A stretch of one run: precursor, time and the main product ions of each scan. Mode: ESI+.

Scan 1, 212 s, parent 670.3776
670.3720[1.00]|667.8956[0.18]|668.4009[0.15]|89.0591[0.06]|659.8857[0.05]|667.3615[0.05]
188.1056[0.04]|95.0882[0.04]|133.0858[0.04]|179.0039[0.03]|659.4046[0.03]|117.0883[0.03]
254.1428[0.03]|229.9351[0.03]|657.3102[0.03]|177.1083[0.03]|107.0531[0.02]|267.1455[0.02]
404.3807[0.02]|493.1212[0.02]|430.3286[0.02]|548.9178[0.02]|337.1012[0.02]|356.9039[0.02]
514.0787[0.02]|236.0237[0.02]|351.1826[0.02]|353.1820[0.02]|505.2967[0.02]|521.2770[0.02]
577.7280[0.02]|210.1152[0.02]|349.1777[0.02]|351.1295[0.02]|467.2623[0.02]|97.0677[0.02]

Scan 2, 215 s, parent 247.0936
247.0971[1.00]|158.0852[0.14]|105.0339[0.12]|172.0862[0.10]|126.0380[0.09]|201.0769[0.09]
205.0799[0.09]|147.0569[0.08]|219.9469[0.08]|169.1000[0.07]|245.1033[0.07]|125.0239[0.07]
229.0693[0.07]|150.1020[0.06]|176.9736[0.06]|223.0923[0.06]|245.0738[0.06]|145.0139[0.05]
124.0814[0.05]|187.0226[0.05]|229.0287[0.05]

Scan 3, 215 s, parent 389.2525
389.2512[1.00]|217.0816[0.18]|387.2289[0.05]|257.0848[0.03]|188.1426[0.03]|333.1641[0.03]
203.0922[0.03]|133.0885[0.02]|155.1071[0.02]|215.0676[0.02]|233.0760[0.02]|281.0988[0.02]
297.1364[0.02]|387.1948[0.02]|247.0865[0.02]|337.1045[0.02]|317.2127[0.02]|377.0308[0.02]
119.0780[0.02]|223.1110[0.02]|275.0895[0.02]|80.0553[0.02]|310.2057[0.02]|338.1077[0.02]
105.0329[0.02]|261.1638[0.02]|143.0734[0.02]|262.1048[0.02]|79.0491[0.02]|141.0896[0.02]
165.0858[0.02]|198.0827[0.02]|355.1709[0.02]|81.0722[0.02]|217.0395[0.02]|259.0609[0.02]

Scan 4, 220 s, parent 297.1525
297.1494[1.00]|279.1389[0.69]|99.0799[0.31]|295.1843[0.26]|211.0762[0.24]|199.0758[0.14]
209.1128[0.13]|204.0687[0.13]|127.1157[0.11]|223.0776[0.11]|213.0898[0.10]|109.0657[0.10]
131.0515[0.10]|277.2233[0.10]|186.0639[0.10]|280.1280[0.10]|294.1007[0.09]|151.0709[0.09]
208.0888[0.09]|111.0836[0.08]|237.0957[0.08]|122.1100[0.08]|113.0917[0.07]|116.0635[0.07]
163.1273[0.07]|224.0826[0.07]|197.1312[0.07]|198.1246[0.07]|220.0898[0.07]|232.0859[0.07]
251.9283[0.07]|261.1434[0.07]|129.0704[0.07]|152.0625[0.07]|197.0632[0.07]|235.1584[0.07]

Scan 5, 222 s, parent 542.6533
337.1078[1.00]|335.1856[0.81]|133.0847[0.79]|89.0583[0.60]|166.0962[0.36]|233.0775[0.35]
199.1284[0.34]|155.1007[0.19]|200.1438[0.15]|540.3330[0.15]|234.0886[0.15]|410.4763[0.15]
540.9633[0.15]|221.1367[0.14]|507.5280[0.13]|540.2684[0.13]|336.1844[0.12]|108.0949[0.12]
325.1136[0.12]|540.3065[0.12]|131.0700[0.11]|144.0796[0.11]|211.1261[0.11]|276.1537[0.11]
285.8534[0.11]|501.8421[0.11]|149.0686[0.11]|157.0760[0.11]|193.1175[0.11]|228.7939[0.10]
450.2025[0.10]|207.0973[0.10]|210.1214[0.10]|333.1703[0.10]|272.1489[0.10]|431.2310[0.10]

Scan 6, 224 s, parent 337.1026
337.1045[1.00]|335.1830[0.13]|167.0724[0.02]|177.0876[0.01]|149.0632[0.01]|136.0726[0.01]
105.0306[0.01]|305.1839[0.01]|109.0625[0.01]|154.1000[0.01]|200.1498[0.01]|206.0296[0.01]
113.0558[0.01]|156.1353[0.01]|181.0379[0.01]|317.1515[0.01]|140.1092[0.01]|205.0381[0.01]
213.0290[0.01]|95.0847[0.01]|291.1989[0.01]|253.1941[0.01]|262.1415[0.01]|267.1264[0.01]
149.0891[0.01]|169.0901[0.01]|189.0664[0.01]|318.1656[0.01]|326.9579[0.01]|279.1626[0.01]

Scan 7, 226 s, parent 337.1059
337.1049[1.00]|335.1809[0.11]|277.1762[0.01]|207.1365[0.01]|107.0903[0.01]|306.8529[0.01]
314.8154[0.01]|335.1161[0.01]|311.2048[0.01]|77.0202[0.01]|172.0080[0.01]|234.1303[0.01]
266.1684[0.01]|161.0582[0.01]|321.2108[0.01]|189.0776[0.01]|201.0543[0.01]|105.0371[0.01]
230.1514[0.01]|242.1642[0.01]|267.0414[0.01]|297.0973[0.01]|141.0556[0.01]|191.1066[0.01]
226.1045[0.01]|231.1381[0.01]|335.0732[0.01]|236.0861[0.01]|247.1851[0.01]|81.0337[0.01]
152.0616[0.01]|199.0965[0.01]|225.1163[0.01]|237.1063[0.01]|289.1772[0.01]|168.1437[0.01]

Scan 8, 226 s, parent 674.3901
674.3909[1.00]|549.3035[0.30]|424.2240[0.24]|365.1358[0.18]|337.1125[0.13]|550.3153[0.13]
149.0973[0.09]|318.2061[0.08]|366.1471[0.08]|139.0758[0.07]|257.1286[0.07]|429.2415[0.07]
119.0789[0.07]|433.0757[0.07]|531.2794[0.07]|319.1677[0.06]|598.0964[0.06]|363.2079[0.06]
489.2847[0.06]|181.0519[0.06]|195.0949[0.06]|310.0565[0.06]|423.2145[0.06]|526.7430[0.06]
243.0645[0.06]|197.1242[0.06]|369.4518[0.06]|557.1159[0.06]|166.0818[0.05]|417.2664[0.05]
467.7821[0.05]|271.1743[0.05]|253.0166[0.05]|380.2048[0.05]|619.3269[0.05]|663.7764[0.05]

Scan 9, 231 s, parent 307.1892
307.1872[1.00]|305.1762[0.15]|291.1980[0.13]|197.0139[0.12]|297.2085[0.11]|245.1180[0.10]
181.1185[0.09]|207.0729[0.09]|265.1438[0.09]|305.6672[0.08]|203.1557[0.08]|82.0757[0.07]
261.1227[0.07]|175.0991[0.07]|251.1580[0.06]|152.9519[0.06]|167.0749[0.06]|249.1616[0.06]
305.0827[0.06]|221.1259[0.06]|252.1605[0.06]|287.1226[0.06]|220.0017[0.05]|232.1010[0.05]
237.1106[0.05]|277.1585[0.05]|135.1168[0.05]|145.0625[0.05]|189.1178[0.05]|229.9378[0.05]
147.0849[0.05]|154.0199[0.05]|201.0704[0.05]|223.0752[0.05]|257.1384[0.05]|265.1120[0.05]

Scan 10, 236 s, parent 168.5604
105.0338[1.00]|166.0571[0.69]|151.0272[0.19]|157.0493[0.15]|149.0107[0.11]|97.9928[0.11]
106.0319[0.09]|148.0503[0.09]|126.9763[0.09]|150.1017[0.07]|166.1193[0.07]|116.0381[0.06]
157.9414[0.06]|133.0115[0.05]|123.1194[0.04]

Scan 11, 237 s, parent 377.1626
258.1021[1.00]|215.0224[0.11]|197.0123[0.09]|295.0853[0.06]|259.1063[0.06]|179.0024[0.06]
197.0836[0.05]|160.9919[0.03]|313.0983[0.03]|206.0879[0.03]|105.0338[0.02]

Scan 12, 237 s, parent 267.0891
105.0352[1.00]|253.0176[0.71]|163.0757[0.60]|150.9848[0.42]|117.0899[0.23]|209.0162[0.22]
200.9834[0.18]|164.9934[0.15]|230.9571[0.14]|267.0923[0.14]|203.1201[0.13]|210.0256[0.13]
106.0397[0.13]|168.9639[0.12]|164.0756[0.12]|178.0084[0.12]|240.0144[0.12]|212.9833[0.11]
105.0061[0.11]|249.1873[0.11]|265.1545[0.10]|194.9765[0.10]|222.0143[0.10]|168.9957[0.10]
189.0078[0.09]|214.9821[0.08]|251.1111[0.08]|255.0077[0.08]|183.1366[0.08]|207.0282[0.08]
104.9833[0.07]|166.9893[0.07]|204.0233[0.07]|205.0717[0.07]|230.9912[0.07]|136.0698[0.07]

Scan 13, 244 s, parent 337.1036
337.1049[1.00]|335.2232[0.11]|335.1852[0.01]|335.1514[0.01]|249.1551[0.01]|321.1641[0.01]
251.1245[0.01]|233.1150[0.01]|311.0583[0.01]|155.0379[0.01]|209.1204[0.01]|209.9469[0.01]
302.0615[0.01]|116.0511[0.01]|175.1028[0.01]|130.0649[0.01]|233.1441[0.01]|196.0888[0.01]
210.1164[0.01]|268.1593[0.01]|291.1591[0.01]|88.0576[0.01]|219.1387[0.01]|271.9867[0.01]
291.1139[0.01]|167.1509[0.01]|243.0733[0.01]|94.0612[0.01]|253.0499[0.01]|259.1463[0.01]
278.1773[0.01]|321.2340[0.01]|149.0039[0.01]|188.0751[0.01]|243.0288[0.01]|222.0758[0.01]

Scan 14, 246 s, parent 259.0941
259.0941[1.00]|137.0588[0.01]

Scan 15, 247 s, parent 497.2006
259.0941[1.00]|261.1102[0.47]|497.1976[0.17]|260.0978[0.12]|262.1143[0.05]|377.1575[0.03]
437.1737[0.02]

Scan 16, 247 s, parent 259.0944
259.0941[1.00]|259.0341[0.01]|258.0994[0.01]

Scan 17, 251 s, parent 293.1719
123.0415[1.00]|293.1745[0.93]|183.0975[0.43]|235.1311[0.41]|93.0712[0.37]|177.0925[0.28]
123.0205[0.13]|124.0463[0.13]|165.0879[0.12]|271.1134[0.12]|275.1264[0.11]|277.2169[0.09]
151.0700[0.08]|277.1507[0.08]|81.0638[0.08]|142.0747[0.07]|234.1214[0.07]|129.0709[0.07]
85.0551[0.06]|193.1207[0.06]|251.1627[0.06]|257.1889[0.06]|124.9993[0.06]|177.1225[0.06]
237.0299[0.06]|111.0808[0.06]|167.0720[0.06]|193.1609[0.06]|213.1623[0.06]|169.0919[0.06]
259.9019[0.06]|142.0900[0.05]|175.2271[0.05]|260.1745[0.05]|269.1115[0.05]|145.0148[0.05]

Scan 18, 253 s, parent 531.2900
261.1131[1.00]|262.1160[0.15]|293.1650[0.14]|515.3121[0.12]|267.0862[0.11]|397.2794[0.10]
133.0869[0.10]|153.0230[0.10]|205.0737[0.10]|319.7134[0.10]|391.0862[0.10]|409.1955[0.10]
176.1140[0.09]|475.3875[0.09]|175.0246[0.09]|235.1284[0.09]|433.2174[0.09]|467.2720[0.09]
493.1908[0.08]|531.2847[0.08]|151.1167[0.08]|277.0934[0.08]|311.2166[0.08]|338.1089[0.08]
359.1634[0.08]|175.1122[0.08]|253.0170[0.08]|361.1985[0.08]|404.1744[0.08]|412.1704[0.08]
114.0927[0.07]|253.1399[0.07]|294.1805[0.07]|379.2093[0.07]|393.2112[0.07]|468.2336[0.07]

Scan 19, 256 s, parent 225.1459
225.1452[1.00]|193.1007[0.13]|139.1105[0.11]|223.0308[0.09]|182.1313[0.08]|119.0856[0.07]
207.1011[0.07]|208.0420[0.07]|184.0905[0.07]|135.0838[0.06]|193.0421[0.06]|150.0547[0.06]
202.1048[0.06]|121.0978[0.05]|99.0797[0.05]|106.0371[0.05]|192.0939[0.05]|189.1333[0.05]
129.0223[0.05]|151.0726[0.04]|219.0182[0.04]|130.9995[0.04]|172.9519[0.04]|204.9564[0.04]
143.9601[0.03]|166.1129[0.03]|173.1361[0.03]|181.1165[0.03]

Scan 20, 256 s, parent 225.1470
225.1494[1.00]|207.1423[0.28]|135.0804[0.18]|193.0643[0.13]|171.1098[0.12]|125.0994[0.11]
158.0132[0.10]|160.0455[0.10]|168.9924[0.10]|192.0838[0.09]|105.0358[0.08]|211.0434[0.08]
109.1065[0.08]|201.1007[0.08]|134.9775[0.07]|217.1230[0.07]|150.1081[0.07]|184.9871[0.07]
202.1084[0.07]|93.0687[0.06]|157.0291[0.06]|194.1088[0.06]|209.1562[0.06]|139.1082[0.05]
140.1189[0.05]|191.1404[0.04]

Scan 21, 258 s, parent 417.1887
417.1944[1.00]|401.2634[0.24]|399.1754[0.15]|189.1118[0.14]|415.2362[0.13]|313.1848[0.12]
207.0935[0.12]|189.0456[0.11]|300.1432[0.10]|121.1021[0.10]|195.0531[0.10]|325.1615[0.10]
231.1041[0.09]|372.2126[0.09]|401.1355[0.09]|290.1480[0.08]|401.1821[0.08]|249.1134[0.08]
394.2184[0.08]|157.1173[0.08]|237.0755[0.08]|253.1140[0.08]|305.0975[0.08]|355.1931[0.08]
83.0877[0.07]|97.0657[0.07]|123.1156[0.07]|131.0612[0.07]|149.0240[0.07]|172.1032[0.07]
191.1045[0.07]|197.0155[0.07]|224.1061[0.07]|355.1333[0.07]|363.2966[0.07]|110.1052[0.07]

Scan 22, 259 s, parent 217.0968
217.0952[1.00]|215.0232[0.09]|195.0534[0.09]|190.9700[0.07]|197.0130[0.06]|195.0949[0.06]
105.0354[0.05]|176.0705[0.05]|197.0711[0.05]|198.1159[0.04]|214.1070[0.04]|178.0126[0.04]
105.0081[0.04]|113.9602[0.04]|180.0010[0.03]|165.0880[0.03]|205.1263[0.03]|209.9649[0.03]
209.0320[0.03]|214.9917[0.03]|194.9414[0.03]|186.1241[0.02]|160.9904[0.02]|181.0417[0.02]
157.0982[0.02]

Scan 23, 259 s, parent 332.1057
332.1076[1.00]|149.0605[0.41]|177.0291[0.29]|140.0145[0.25]|150.0650[0.07]|195.0403[0.05]
139.1132[0.03]|276.0413[0.03]|105.0355[0.03]|294.2188[0.03]|100.0838[0.03]|122.0054[0.03]
179.1167[0.02]|157.0731[0.02]|162.1008[0.02]|155.1102[0.02]|330.2664[0.02]|119.0831[0.02]
125.1047[0.02]|158.1766[0.02]|123.9979[0.02]|276.1538[0.02]|277.1784[0.02]|313.0614[0.02]
121.0999[0.02]|179.0374[0.02]|125.1335[0.02]|151.0896[0.02]|129.0814[0.02]|110.1049[0.02]
313.2176[0.02]|99.0812[0.02]|163.1106[0.02]|277.2234[0.02]|99.0417[0.01]|120.9596[0.01]

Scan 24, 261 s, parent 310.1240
166.9565[1.00]|116.0167[0.44]|100.0215[0.41]|118.0325[0.36]|254.0551[0.19]|293.2077[0.18]
275.1995[0.17]|310.1240[0.17]|184.9655[0.13]|149.0616[0.12]|223.0189[0.11]|198.0010[0.09]
279.0842[0.09]|277.1759[0.08]|82.9897[0.06]|123.8602[0.06]|193.1216[0.06]|143.0536[0.05]
281.1070[0.05]|291.1949[0.05]|136.9310[0.05]|163.1133[0.05]|100.9909[0.05]|113.9989[0.05]
245.0652[0.05]|133.9694[0.04]|138.1310[0.04]|230.0751[0.04]|209.1206[0.04]|177.0649[0.04]
233.1192[0.04]|290.1593[0.04]|176.9835[0.04]|222.0734[0.04]|238.9553[0.04]|240.1455[0.04]

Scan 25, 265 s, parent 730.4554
730.4608[1.00]|480.2859[0.33]|605.3682[0.31]|313.1922[0.17]|481.2896[0.14]|131.0874[0.14]
438.2828[0.10]|376.1909[0.08]|634.3715[0.08]|464.9735[0.08]|408.1581[0.08]|709.3760[0.08]
171.1169[0.08]|261.1066[0.08]|558.3044[0.08]|114.0675[0.07]|195.1070[0.07]|268.1654[0.07]
490.7921[0.07]|463.9477[0.06]|582.8453[0.06]|606.3782[0.06]|115.9657[0.06]|156.0941[0.06]
343.1602[0.06]|457.0940[0.06]|95.0536[0.06]|561.1873[0.06]|238.1390[0.06]|263.1482[0.06]
247.1312[0.06]|268.1870[0.06]|479.2744[0.06]|620.0662[0.06]|694.0089[0.06]|728.3209[0.06]

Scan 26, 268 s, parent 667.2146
353.1001[1.00]|337.1059[0.38]|354.1046[0.17]|338.1064[0.15]|628.4009[0.09]|355.1060[0.08]
627.4023[0.07]|665.3951[0.04]|664.3607[0.04]|338.9947[0.04]|258.1317[0.03]|350.3166[0.03]
365.1228[0.03]|208.1220[0.03]|81.0247[0.02]|142.0993[0.02]|256.1542[0.02]|575.7556[0.02]
630.1712[0.02]|665.5851[0.02]|452.0572[0.02]|163.1806[0.02]|311.1964[0.02]|263.1413[0.02]
331.1365[0.02]|342.0984[0.02]|349.1877[0.02]|505.2400[0.02]|515.2326[0.02]|142.0776[0.02]
341.7104[0.02]|353.2242[0.02]|533.6508[0.02]|178.1199[0.02]|333.1985[0.02]|485.2334[0.02]

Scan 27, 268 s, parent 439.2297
439.2312[1.00]|437.2567[0.19]|149.0593[0.14]|437.2965[0.13]|147.1170[0.09]|233.0806[0.07]
211.0886[0.07]|251.2928[0.07]|190.1318[0.07]|153.0926[0.06]|436.2843[0.06]|221.0863[0.06]
175.1158[0.06]|187.0760[0.06]|201.1014[0.06]|267.1132[0.06]|372.2280[0.06]|437.2014[0.05]
405.1631[0.05]|163.1520[0.05]|295.1719[0.05]|211.1778[0.05]|289.1379[0.05]|177.0423[0.05]
189.0410[0.05]|239.1241[0.05]|340.2282[0.05]|437.1063[0.05]|393.2036[0.05]|183.0747[0.04]
373.1263[0.04]|177.1660[0.04]|193.1615[0.04]|203.1610[0.04]|227.0336[0.04]|353.1934[0.04]

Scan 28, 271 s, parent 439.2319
439.2310[1.00]|436.2753[0.09]|437.2212[0.07]|296.1096[0.07]|245.0755[0.06]|437.2599[0.06]
121.1053[0.06]|246.1203[0.06]|150.0927[0.05]|437.3244[0.05]|437.3625[0.05]|149.0600[0.05]
383.1757[0.05]|235.1029[0.05]|345.1333[0.05]|349.1696[0.05]|255.1227[0.04]|105.0342[0.04]
119.0823[0.04]|201.1329[0.04]|221.0528[0.04]|233.0774[0.04]|381.2628[0.04]|386.2716[0.04]
210.0524[0.04]|136.0185[0.04]|193.1476[0.04]|261.1005[0.04]|367.3055[0.04]|83.0880[0.04]
148.0932[0.04]|244.0789[0.04]|371.1276[0.04]|307.0401[0.04]|419.2868[0.04]|209.1559[0.03]

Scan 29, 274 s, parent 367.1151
365.1342[1.00]|367.1171[0.32]|296.1504[0.06]|180.1388[0.05]|347.2252[0.05]|365.0635[0.05]
233.0779[0.05]|277.2096[0.05]|365.2278[0.05]|99.0443[0.04]|259.0869[0.04]|235.1344[0.04]
103.0555[0.04]|109.1033[0.04]|123.0486[0.04]|105.0318[0.03]|350.1726[0.03]|149.0536[0.03]
163.0748[0.03]|231.1784[0.03]|365.1859[0.03]|202.9077[0.03]|204.1352[0.03]|243.1024[0.03]
223.0839[0.02]|300.8782[0.02]|157.0839[0.02]|197.0042[0.02]|201.0387[0.02]|263.1356[0.02]
364.3275[0.02]|193.1216[0.02]|267.1171[0.02]|322.9961[0.02]|363.8866[0.02]

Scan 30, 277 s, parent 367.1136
365.1335[1.00]|367.1155[0.48]|365.1942[0.08]|243.0984[0.07]|365.0608[0.06]|123.0404[0.05]
227.0692[0.04]|189.0464[0.04]|347.2506[0.03]|85.0666[0.03]|101.0407[0.03]|163.0708[0.03]
284.1490[0.03]|324.1278[0.03]|236.1531[0.03]|159.0918[0.03]|273.0752[0.03]|365.2309[0.03]
158.9927[0.03]|314.1303[0.03]|268.0643[0.03]|182.1163[0.03]|212.1353[0.03]|231.1294[0.03]
223.0929[0.02]|155.0306[0.02]|207.0977[0.02]|321.0396[0.02]|228.1842[0.02]|307.0955[0.02]
121.0654[0.02]|133.0597[0.02]|256.0648[0.02]|304.2155[0.02]|305.2034[0.02]|364.0854[0.02]

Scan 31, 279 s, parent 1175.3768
1175.3801[1.00]|1055.4243[0.18]|425.0983[0.13]|875.2823[0.12]|974.5573[0.12]|1115.3394[0.12]
131.0851[0.11]|1015.2419[0.10]|1056.4558[0.10]|1075.4609[0.10]|627.6241[0.09]|639.3018[0.09]
1151.4951[0.09]|611.2621[0.09]|901.1735[0.09]|173.0835[0.09]|337.0911[0.09]|396.1620[0.09]
607.3511[0.09]|177.0920[0.08]|703.3536[0.08]|732.8039[0.08]|404.2511[0.08]|1056.3466[0.08]
186.9167[0.08]|187.0912[0.08]|997.3853[0.08]|1074.4321[0.08]|1113.3073[0.08]|1173.4250[0.08]
175.1187[0.08]|496.2668[0.08]|514.4828[0.08]|556.2480[0.08]|563.3456[0.08]|789.6130[0.08]

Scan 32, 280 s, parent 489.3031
489.3022[1.00]|149.0630[0.15]|277.1796[0.13]|226.9378[0.11]|261.1097[0.10]|240.1295[0.10]
262.1199[0.09]|147.1130[0.09]|487.2568[0.09]|479.1396[0.08]|178.1254[0.08]|197.1291[0.07]
247.0909[0.07]|277.2204[0.07]|201.1689[0.07]|269.1173[0.07]|308.9526[0.07]|419.1795[0.07]
473.2609[0.07]|480.2593[0.06]|249.0607[0.06]|487.3681[0.06]|97.1026[0.06]|135.0971[0.06]
166.0760[0.06]|225.0387[0.06]|249.1595[0.06]|278.9839[0.06]|486.2549[0.06]|163.0817[0.06]
171.1016[0.06]|278.1802[0.06]|304.1137[0.06]|405.1827[0.06]|105.0444[0.05]|251.0978[0.05]

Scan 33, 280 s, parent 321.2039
321.2017[1.00]|319.1855[0.56]|215.0228[0.08]|221.0785[0.08]|116.0845[0.08]|261.0594[0.08]
181.1260[0.07]|300.1263[0.07]|203.1048[0.07]|161.0595[0.06]|277.1230[0.06]|295.0833[0.06]
293.0974[0.06]|173.1343[0.06]|112.9900[0.06]|197.0574[0.06]|105.0393[0.06]|177.1620[0.06]
298.6935[0.06]|143.0836[0.05]|159.0616[0.05]|183.0670[0.05]|165.1408[0.04]|137.0576[0.04]
167.1063[0.04]|191.1371[0.04]|156.1059[0.04]|283.0356[0.04]|304.2116[0.04]|305.2159[0.04]
154.9486[0.04]|214.9942[0.04]|308.0680[0.04]|277.0753[0.04]|292.1136[0.04]

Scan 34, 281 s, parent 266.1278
182.0344[1.00]|210.0640[0.91]|219.0552[0.81]|238.0984[0.69]|154.0022[0.66]|191.0405[0.43]
237.0659[0.40]|163.0060[0.31]|140.0070[0.30]|173.0793[0.22]|225.0620[0.21]|208.9954[0.19]
190.9883[0.18]|89.0212[0.18]|266.1297[0.18]|201.0430[0.14]|131.0002[0.13]|114.0070[0.12]
192.0954[0.11]|110.9756[0.10]|137.0910[0.09]|95.9993[0.09]|211.0605[0.08]|155.0465[0.08]
227.0040[0.08]|244.0671[0.07]|128.9886[0.07]|162.9768[0.07]|144.9814[0.07]|168.0340[0.07]
207.0507[0.07]|190.9611[0.07]|229.0155[0.07]

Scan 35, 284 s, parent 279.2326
277.1790[1.00]|279.2339[0.75]|123.1229[0.17]|81.0719[0.16]|135.1181[0.16]|261.1610[0.16]
261.2173[0.16]|149.0611[0.15]|79.0531[0.14]|135.0767[0.14]|201.1613[0.14]|277.0879[0.14]
125.0640[0.13]|127.1127[0.13]|179.1070[0.13]|95.0842[0.13]|112.1204[0.13]|150.1049[0.13]
153.0912[0.13]|265.0983[0.13]|129.0720[0.11]|177.1683[0.11]|203.9368[0.11]|215.0300[0.11]
232.1766[0.11]|96.0907[0.11]|151.0329[0.11]|261.1852[0.11]|264.2009[0.11]|97.0636[0.10]
203.0584[0.10]|252.0963[0.10]|139.1055[0.09]|147.1158[0.09]|225.1154[0.09]|277.1376[0.09]

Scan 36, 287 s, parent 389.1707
389.1732[1.00]|329.1546[0.13]|330.1366[0.11]|331.1053[0.10]|295.2301[0.10]|387.1847[0.09]
236.0934[0.09]|322.1825[0.08]|387.2340[0.08]|189.1699[0.08]|321.1907[0.07]|167.1131[0.07]
203.0618[0.07]|261.1852[0.07]|215.0854[0.06]|99.0428[0.06]|281.1978[0.06]|85.0632[0.06]
262.0348[0.06]|321.2201[0.06]|270.1742[0.05]|285.0841[0.05]|315.2035[0.05]|367.1888[0.05]
120.0286[0.05]|144.9685[0.05]|213.1635[0.05]|265.0660[0.05]|319.9678[0.05]|219.0555[0.05]
356.3000[0.05]|371.2210[0.05]|376.1389[0.05]|155.1058[0.04]|207.1915[0.04]|225.0767[0.04]

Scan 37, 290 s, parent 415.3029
415.3043[1.00]|235.0582[0.14]|413.3404[0.14]|275.1260[0.12]|301.1263[0.12]|397.2670[0.12]
281.0909[0.11]|412.7899[0.11]|196.1083[0.10]|356.2161[0.10]|189.0027[0.09]|95.0516[0.08]
121.1052[0.08]|149.0575[0.08]|313.1763[0.08]|396.2403[0.08]|175.1456[0.08]|265.1060[0.08]
296.0927[0.07]|363.1857[0.07]|366.1363[0.07]|103.0715[0.07]|139.1083[0.07]|175.0713[0.07]
189.1120[0.07]|236.0238[0.07]|277.1058[0.07]|277.1892[0.07]|296.1537[0.07]|203.1805[0.07]
289.0244[0.07]|353.0643[0.07]|169.0971[0.06]|211.0772[0.06]|217.1609[0.06]|228.1865[0.06]

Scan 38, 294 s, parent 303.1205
303.1250[1.00]|195.9505[0.09]|139.0758[0.08]|246.9683[0.08]|151.0385[0.07]|149.0537[0.07]
85.1001[0.06]|301.1522[0.06]|99.0812[0.06]|168.0803[0.06]|109.1007[0.05]|111.0771[0.05]
238.1075[0.05]|289.1314[0.05]|151.0747[0.05]|225.1449[0.05]|107.0854[0.05]|111.1103[0.05]
125.0967[0.05]|252.9855[0.05]|258.2257[0.05]|215.1440[0.04]|233.0454[0.04]|283.2326[0.04]
265.0175[0.04]|209.0232[0.04]|244.8672[0.04]

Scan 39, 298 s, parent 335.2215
335.2187[1.00]|333.2072[0.26]|149.0622[0.08]|267.0524[0.08]|139.0784[0.07]|261.1034[0.07]
149.0393[0.05]|133.0633[0.05]|283.1489[0.04]|263.0784[0.04]|272.1062[0.04]|229.1862[0.04]
154.9371[0.04]|290.2132[0.03]|219.0886[0.03]|177.0902[0.03]|285.0999[0.03]|325.1747[0.03]
153.1315[0.03]|324.6661[0.03]|257.0714[0.02]|325.2130[0.02]|270.0082[0.02]|294.1698[0.02]
333.1686[0.02]

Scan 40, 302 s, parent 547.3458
547.3514[1.00]|337.1036[0.62]|545.3520[0.23]|338.1118[0.17]|233.0745[0.13]|545.2690[0.08]
261.1121[0.06]|489.3246[0.06]|234.0775[0.06]|334.0244[0.05]|186.0983[0.05]|83.0857[0.05]
258.0857[0.05]|491.3940[0.05]|335.2162[0.04]|268.8112[0.04]|341.2080[0.04]|369.1785[0.04]
403.0549[0.04]|536.9920[0.04]|413.2516[0.04]|105.0333[0.04]|197.0097[0.04]|508.3024[0.04]
387.2403[0.04]|429.1314[0.04]|205.1134[0.04]|420.2878[0.04]|539.2932[0.04]|337.0484[0.03]
335.1924[0.03]|495.2527[0.03]|87.0427[0.03]|249.1410[0.03]|434.2693[0.03]|487.3247[0.03]

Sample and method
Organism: Homo sapiens
Acquired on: maXis
Material: feces
Dataset: Danone fermentation study
